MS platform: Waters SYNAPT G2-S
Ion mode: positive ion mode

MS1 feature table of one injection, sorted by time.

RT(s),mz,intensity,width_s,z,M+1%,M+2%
492,836.543,8.1e3,14,1,53,-
492,838.557,5.6e3,14,-,-,-
492,495.440,4.7e3,20,-,-,-
492,202.180,2.3e3,84,-,-,-
492,639.899,2.2e3,52,-,-,-
492,669.946,2.1e3,52,-,-,-
492,661.912,2.0e3,81,-,-,-
492,477.304,1.8e3,23,-,-,-
496,744.587,9.0e3,17,-,-,-
496,799.602,2.6e3,14,-,-,-
496,444.333,2.2e3,55,-,-,-
496,587.867,2.2e3,69,-,-,-
496,371.054,2.1e3,84,-,-,-
496,616.958,2.1e3,49,-,-,-
496,691.959,1.9e3,44,-,-,-
496,344.227,1.7e3,49,-,-,-
499,403.360,2.5e3,81,-,-,-
499,836.087,2.4e3,55,-,-,-
502,541.403,2.1e3,52,-,-,-
502,293.174,1.8e3,15,-,-,-
505,780.633,3.6e3,84,-,-,-
505,276.169,2.4e3,119,-,-,-
505,512.415,2.2e3,55,-,-,-
505,441.324,2.2e3,58,-,-,-
505,573.358,2.1e3,70,-,-,-
508,577.420,7.3e3,21,-,-,-
508,561.449,6.5e3,18,-,-,-
508,230.165,2.4e3,81,-,-,-
508,472.286,1.9e3,41,-,-,-
508,338.230,1.9e3,52,-,-,-
508,680.618,1.9e3,15,-,-,-
511,521.455,7.5e3,23,1,39,-
511,610.184,2.5e3,55,-,-,-
514,655.564,1.2e4,12,-,-,-
514,341.305,7.9e3,17,-,-,-
518,882.502,6.7e3,14,1,89,-
518,856.499,5.6e3,14,-,-,-
518,601.515,4.3e3,17,-,-,-
518,104.107,2.5e3,81,-,-,-
518,369.351,2.2e3,58,-,-,-
